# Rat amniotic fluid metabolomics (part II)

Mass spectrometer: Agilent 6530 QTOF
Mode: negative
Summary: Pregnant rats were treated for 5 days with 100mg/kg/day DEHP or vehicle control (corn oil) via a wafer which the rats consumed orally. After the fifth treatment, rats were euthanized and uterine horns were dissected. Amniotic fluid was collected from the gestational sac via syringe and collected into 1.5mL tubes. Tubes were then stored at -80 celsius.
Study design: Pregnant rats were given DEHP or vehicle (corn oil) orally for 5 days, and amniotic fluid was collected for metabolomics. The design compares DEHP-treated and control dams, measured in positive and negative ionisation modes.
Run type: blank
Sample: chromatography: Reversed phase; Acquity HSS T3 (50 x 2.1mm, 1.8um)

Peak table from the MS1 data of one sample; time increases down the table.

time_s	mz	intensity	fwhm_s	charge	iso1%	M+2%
867	178.974	1.7e3	11	-	-	-
868	388.189	1.6e3	12	-	-	-
868	349.096	5.8e3	5	1	26	39
871	134.867	2.0e3	60	-	-	-
872	251.092	7.2e3	6	1	18	-
872	180.103	8.4e3	5	1	16	-
873	221.946	2.0e3	25	-	-	-
874	378.101	2.7e3	19	1	35	-
876	223.097	5.7e3	6	-	-	-
877	525.271	9.2e3	5	1	37	-
877	225.149	3.0e3	5	-	-	-
877	238.078	2.0e3	3	-	-	-
878	437.162	4.2e3	15	-	-	-
878	224.065	3.7e3	3	-	-	-
879	255.232	1.7e3	140	-	-	-
881	221.116	1.7e3	5	1	20	-
881	481.244	8.2e3	5	1	27	8
884	297.135	1.7e3	5	-	-	-
885	402.213	3.0e3	6	-	-	-
885	549.199	1.7e3	4	1	25	-
886	227.128	2.3e3	5	-	-	-
887	211.132	1.8e3	5	-	-	-
892	541.265	5.5e3	6	1	34	-
893	102.957	3.2e3	386	-	-	-
893	254.147	1.9e3	11	-	-	-
893	238.080	1.5e3	6	-	-	-
895	215.128	3.9e3	5	1	15	-
896	238.078	1.4e3	10	-	-	-
898	178.972	1.6e3	4	-	-	-
899	467.192	5.0e3	5	1	26	9
899	539.250	4.2e3	5	1	37	-
901	455.158	2.0e3	6	1	22	-
902	227.129	2.4e3	13	-	-	-
903	427.186	1.5e3	10	-	-	-
903	345.170	5.3e3	5	1	31	-
903	225.066	1.7e3	24	-	-	-
906	221.118	7.1e3	5	1	16	-
906	289.106	2.3e3	7	-	-	-
906	187.133	1.9e3	8	-	-	-
908	237.113	1.6e3	5	-	-	-
909	193.089	8.5e3	8	1	17	-
910	488.192	4.2e3	5	1	32	-
912	378.101	1.8e3	15	-	-	-
913	232.916	1.6e3	19	-	-	-
916	178.975	1.6e3	19	-	-	-
917	385.169	4.1e3	14	-	-	-
917	134.865	2.1e3	140	-	-	-
917	523.219	1.9e3	5	1	47	-
918	401.194	3.7e3	5	1	23	-
919	371.186	2.9e3	14	-	-	-
919	387.183	2.8e3	16	1	29	-
920	251.095	4.0e3	25	1	21	-
921	605.238	3.8e3	6	1	47	13
921	219.847	1.9e3	28	-	-	-
921	667.209	1.5e3	6	1	69	-
922	951.420	2.6e3	5	1	68	32
922	207.102	1.5e3	8	-	-	-
923	257.820	1.7e3	21	-	-	-
923	265.851	1.8e3	36	-	-	-
924	427.177	1.5e3	12	-	-	-
924	425.117	8.6e3	22	-	-	-
925	370.162	7.5e3	17	-	-	-
925	207.837	1.6e3	36	-	-	-
926	565.104	3.0e3	16	1	32	-
926	571.120	1.5e3	19	-	-	-
926	436.149	7.7e3	20	-	-	-
926	758.308	1.9e3	13	-	-	-
927	455.156	4.8e3	8	1	25	-
927	503.134	4.6e3	18	-	-	-
927	173.118	3.3e3	7	-	-	-
927	129.128	2.6e3	13	-	-	-
927	371.180	2.3e3	6	1	22	-
928	497.117	6.2e3	16	1	27	-
928	437.148	3.4e3	18	1	21	-
928	313.120	2.4e3	5	1	29	-
928	255.822	1.8e3	36	-	-	-
928	757.306	4.1e3	11	-	-	-
928	162.839	2.6e3	46	-	-	-
929	426.121	2.2e3	18	-	-	-
929	427.118	3.4e3	22	-	-	-
929	205.840	1.9e3	37	-	-	-
931	333.208	1.9e3	6	1	33	-
931	215.869	1.7e3	30	-	-	-
932	227.129	4.3e3	5	1	18	-
933	249.112	3.1e3	6	1	15	-
933	309.110	2.6e3	6	-	-	-
933	225.064	1.5e3	10	-	-	-
934	411.238	2.5e3	3	1	35	-
936	267.122	1.5e3	4	-	-	-
939	313.120	2.0e3	5	-	-	-
939	411.237	3.0e3	6	-	-	-
940	401.209	2.6e3	10	-	-	-
941	479.228	1.5e3	5	-	-	-
942	323.045	9.2e3	6	1	19	-
942	160.842	2.6e3	108	-	-	-
942	319.033	2.1e3	7	-	-	-
942	459.020	1.5e3	5	-	-	-
943	261.074	8.9e3	6	1	16	-
943	391.033	3.4e3	6	1	26	-
943	629.243	1.7e3	6	1	42	-
943	339.019	1.6e3	5	-	-	-
943	195.102	7.6e3	5	1	12	-
943	329.061	5.5e3	6	1	18	-
943	517.139	5.4e3	4	1	31	-
943	523.156	5.4e3	4	1	27	-
943	539.122	3.0e3	5	-	-	-
943	313.017	2.1e3	6	1	23	41
943	545.137	2.0e3	5	-	-	-
943	309.099	1.6e3	6	-	-	-
944	299.049	2.9e3	5	1	24	-
945	491.169	2.3e3	5	1	33	-
945	507.134	1.6e3	4	-	-	-
946	253.144	5.6e3	5	1	15	-
946	358.015	2.5e3	7	-	-	-
946	217.086	1.6e3	5	-	-	-
946	354.960	1.6e3	5	-	-	-
947	359.044	9.7e3	6	1	21	-
947	543.134	5.7e3	4	1	30	-
947	287.045	5.4e3	5	1	19	36
947	459.182	3.7e3	4	1	33	-
947	521.202	3.2e3	5	1	34	-
947	549.150	3.1e3	4	1	33	-
947	347.987	3.0e3	6	-	-	-
947	542.102	2.6e3	5	-	-	-
947	349.012	2.1e3	6	-	-	-
947	365.061	5.0e3	5	1	18	-
947	481.169	3.9e3	4	1	32	-
947	427.035	3.6e3	6	1	24	-
947	325.075	3.4e3	5	1	21	21
947	611.123	2.1e3	5	-	-	-
947	449.940	1.7e3	5	-	-	-
949	464.302	2.1e3	5	1	36	-
949	495.020	1.4e3	6	-	-	-
949	284.096	4.0e3	5	-	-	-
950	278.153	1.6e3	5	-	-	-
951	310.163	2.3e3	5	-	-	-
951	377.064	1.5e3	5	-	-	-
951	299.045	1.7e3	3	-	-	-
951	255.232	1.5e3	65	1	27	-
952	309.078	6.9e3	2	-	-	-
952	371.045	2.0e3	6	1	26	-
952	331.156	4.4e3	5	1	21	-
952	397.170	2.9e3	17	-	-	-
952	514.285	2.5e3	9	1	37	-
953	227.128	2.1e3	6	-	-	-
955	414.204	9.7e3	14	1	43	11
956	481.197	6.1e3	11	1	26	-
957	219.847	1.7e3	18	-	-	-
960	438.166	1.7e3	7	-	-	-
961	401.207	1.5e3	5	-	-	-
961	265.852	1.5e3	28	-	-	-
963	437.162	6.7e3	17	1	25	11
963	166.924	2.0e3	185	-	-	-
963	309.102	2.1e3	26	-	-	-
964	427.134	2.2e3	12	-	-	-
966	225.066	1.7e3	34	-	-	-
966	229.144	5.8e3	5	1	16	-
967	165.092	3.1e3	5	-	-	-
967	399.194	2.5e3	6	1	28	42
967	505.265	3.1e3	5	1	32	-
967	381.158	1.7e3	12	1	23	-
967	233.080	1.5e3	7	-	-	-
968	179.071	3.6e3	5	1	12	-
968	409.223	1.9e3	5	1	28	-
969	272.185	1.7e3	5	-	-	-
970	294.184	3.1e3	6	-	-	-
970	219.846	1.6e3	15	-	-	-
970	411.186	1.5e3	17	1	32	-
970	232.915	1.8e3	71	-	-	-
970	272.187	1.6e3	6	-	-	-
972	462.179	1.5e3	9	-	-	-
973	435.223	2.1e3	5	-	-	-
973	248.960	2.1e3	92	-	-	-
975	775.678	6.5e3	5	1	17	-
976	427.216	6.5e3	22	1	27	-
976	207.836	1.5e3	61	-	-	-
977	257.818	1.5e3	30	-	-	-
978	622.323	1.9e3	5	1	39	-
981	251.129	4.5e3	6	1	19	-
981	255.121	3.3e3	5	-	-	-
981	429.186	2.1e3	4	-	-	-
984	283.264	1.9e3	149	-	-	-
985	443.156	4.6e3	6	1	32	-
986	253.143	3.0e3	6	1	23	-
988	381.156	3.0e3	9	-	-	-
988	528.264	2.5e3	36	-	-	-
989	421.143	2.7e3	5	-	-	-
989	431.172	2.1e3	5	1	31	-
990	399.173	2.6e3	4	-	-	-
990	599.252	1.6e3	5	1	45	-
990	453.132	3.9e3	5	1	27	41
990	463.163	2.5e3	5	1	31	-
991	415.212	1.9e3	20	-	-	-
991	397.205	2.0e3	16	1	27	-
992	253.138	1.8e3	4	-	-	-
993	297.125	1.9e3	6	-	-	-
993	211.133	2.2e3	5	-	-	-
994	251.126	2.0e3	7	-	-	-
995	239.128	3.1e3	6	1	16	-
997	398.936	4.4e3	18	-	-	-
